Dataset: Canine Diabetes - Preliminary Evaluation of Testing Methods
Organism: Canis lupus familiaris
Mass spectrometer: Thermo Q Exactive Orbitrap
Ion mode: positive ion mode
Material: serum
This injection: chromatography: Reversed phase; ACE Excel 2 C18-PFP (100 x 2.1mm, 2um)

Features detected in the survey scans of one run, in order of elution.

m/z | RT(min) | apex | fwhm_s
149.082 | 0.06 | 9.3e5 | 1
127.072 | 0.06 | 1.4e6 | 1
129.040 | 0.06 | 1.1e6 | 1
126.077 | 0.06 | 4.2e5 | 1
127.061 | 0.06 | 3.9e5 | 1
153.051 | 0.06 | 3.2e5 | 1
154.083 | 0.06 | 2.9e5 | 1
152.067 | 0.06 | 2.8e5 | 1
153.089 | 0.06 | 2.6e5 | 1
103.061 | 0.06 | 2.1e5 | 1
168.099 | 0.06 | 2.1e5 | 1
166.084 | 0.06 | 1.7e5 | 1
804.552 | 0.06 | 1.2e6 | 1
784.583 | 0.06 | 9.5e5 | 1
105.042 | 0.06 | 9.0e5 | 1
146.980 | 0.06 | 8.5e5 | 1
429.739 | 0.06 | 7.6e5 | 1
197.000 | 0.06 | 7.3e5 | 1
120.015 | 0.06 | 5.6e5 | 1
418.747 | 0.06 | 5.4e5 | 1
103.086 | 0.06 | 4.7e5 | 1
121.051 | 0.06 | 4.1e5 | 1
780.551 | 0.06 | 3.9e5 | 1
166.097 | 0.06 | 3.7e5 | 1
165.113 | 0.06 | 3.1e5 | 1
125.082 | 0.06 | 2.9e5 | 1
703.573 | 0.06 | 2.8e5 | 1
156.051 | 0.06 | 2.7e5 | 1
140.056 | 0.06 | 2.5e5 | 1
169.094 | 0.06 | 2.1e5 | 1
155.974 | 0.06 | 2.0e5 | 1
241.883 | 0.06 | 1.7e5 | 1
430.747 | 0.06 | 1.2e6 | 1
247.166 | 0.06 | 1.1e6 | 1
405.739 | 0.06 | 9.9e5 | 1
369.351 | 0.06 | 9.2e5 | 1
282.909 | 0.06 | 8.4e5 | 1
782.568 | 0.06 | 7.1e5 | 1
419.754 | 0.06 | 6.5e5 | 1
242.283 | 0.06 | 5.6e5 | 1
97.076 | 0.06 | 3.7e5 | 1
133.530 | 0.06 | 3.5e5 | 1
87.055 | 0.06 | 3.1e5 | 1
125.071 | 0.06 | 2.7e5 | 1
165.983 | 0.06 | 2.3e5 | 2
810.597 | 0.06 | 2.3e5 | 1
142.991 | 0.06 | 2.2e5 | 1
171.149 | 0.06 | 2.1e5 | 34
133.032 | 0.06 | 2.1e5 | 1
730.536 | 0.06 | 2.1e5 | 1
123.091 | 0.06 | 1.8e5 | 1
114.016 | 0.07 | 1.4e6 | 1
139.988 | 0.07 | 1.1e6 | 1
130.533 | 0.07 | 1.0e6 | 1
101.509 | 0.07 | 7.4e5 | 1
100.011 | 0.07 | 7.1e5 | 1
77.500 | 0.07 | 6.8e5 | 1
100.014 | 0.07 | 6.3e5 | 1
113.518 | 0.07 | 6.0e5 | 1
132.035 | 0.07 | 5.1e5 | 1
118.028 | 0.07 | 5.1e5 | 1
91.008 | 0.07 | 5.0e5 | 1
91.006 | 0.07 | 4.9e5 | 1
92.503 | 0.07 | 4.8e5 | 1
140.995 | 0.07 | 4.7e5 | 1
163.991 | 0.07 | 4.5e5 | 1
78.999 | 0.07 | 4.0e5 | 1
228.007 | 0.07 | 4.0e5 | 1
254.915 | 0.07 | 3.5e5 | 1
119.523 | 0.07 | 3.3e5 | 1
185.983 | 0.07 | 3.1e5 | 1
108.518 | 0.07 | 2.9e5 | 1
70.991 | 0.07 | 2.7e5 | 1
122.964 | 0.07 | 2.7e5 | 1
145.954 | 0.07 | 2.5e5 | 1
115.086 | 0.07 | 1.9e5 | 1
94.065 | 0.07 | 1.9e5 | 1
96.515 | 0.07 | 1.9e5 | 1
115.964 | 0.07 | 1.8e5 | 4
159.969 | 0.07 | 1.4e6 | 1
94.045 | 0.07 | 1.3e6 | 1
119.025 | 0.07 | 1.2e6 | 1
162.998 | 0.07 | 1.1e6 | 4
287.888 | 0.07 | 1.1e6 | 1
148.474 | 0.07 | 9.0e5 | 1
139.963 | 0.07 | 8.6e5 | 1
200.995 | 0.07 | 7.0e5 | 1
153.993 | 0.07 | 7.0e5 | 1
107.517 | 0.07 | 6.9e5 | 1
112.966 | 0.07 | 6.7e5 | 1
105.520 | 0.07 | 6.0e5 | 1
154.485 | 0.07 | 5.8e5 | 1
137.987 | 0.07 | 5.4e5 | 2
152.995 | 0.07 | 5.4e5 | 1
103.032 | 0.07 | 5.3e5 | 1
174.999 | 0.07 | 5.2e5 | 1
87.004 | 0.07 | 5.2e5 | 1
168.987 | 0.07 | 5.0e5 | 1
196.016 | 0.07 | 4.3e5 | 1
201.991 | 0.07 | 4.1e5 | 1
